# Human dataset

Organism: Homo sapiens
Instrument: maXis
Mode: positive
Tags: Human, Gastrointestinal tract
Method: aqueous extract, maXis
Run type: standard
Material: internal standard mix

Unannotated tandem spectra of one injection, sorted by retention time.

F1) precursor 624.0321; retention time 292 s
393.969: 3
455.985: 3
475.994: 3
477.988: 5
540.005: 14
558.014: 5
622.028: 100

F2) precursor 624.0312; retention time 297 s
393.969: 4
475.992: 3
477.988: 6
540.005: 15
558.013: 5
622.028: 100

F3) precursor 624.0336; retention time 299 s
393.969: 3
415.970: 3
455.985: 3
475.993: 4
477.988: 7
540.006: 17
558.015: 5
622.029: 100
624.033: 3

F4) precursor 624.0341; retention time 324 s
393.969: 3
413.977: 4
475.994: 3
477.988: 6
540.005: 14
558.018: 5
622.030: 100
624.033: 3

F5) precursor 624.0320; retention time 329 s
393.969: 6
455.987: 4
475.992: 3
477.987: 8
540.005: 15
558.015: 4
622.029: 100
624.034: 3

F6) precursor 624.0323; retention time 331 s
393.970: 3
455.990: 4
475.992: 3
477.988: 6
540.006: 13
558.016: 6
622.029: 100

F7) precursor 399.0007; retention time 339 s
115.958: 21
133.972: 33
177.026: 13
204.032: 44
205.035: 23
206.025: 39
220.024: 100
221.029: 24
221.876: 14
222.024: 20
230.099: 13
245.961: 14
261.092: 13
268.013: 14
287.962: 15
308.001: 16
319.191: 20
337.199: 15

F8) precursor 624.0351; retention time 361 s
393.970: 4
415.972: 4
455.985: 4
475.993: 4
477.990: 6
540.005: 16
558.016: 7
622.029: 100
624.036: 3

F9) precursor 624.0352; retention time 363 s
393.970: 4
455.986: 3
475.992: 3
477.988: 6
540.004: 14
558.016: 5
622.028: 100

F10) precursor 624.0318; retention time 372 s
393.970: 4
475.993: 3
477.989: 5
540.005: 14
558.014: 5
622.029: 100

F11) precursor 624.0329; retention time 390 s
393.969: 5
455.987: 4
475.993: 5
477.988: 5
540.007: 18
541.010: 4
558.017: 7
622.029: 100

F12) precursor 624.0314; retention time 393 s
393.968: 4
413.975: 3
455.986: 3
477.989: 6
540.006: 12
558.014: 6
622.029: 100
624.034: 3
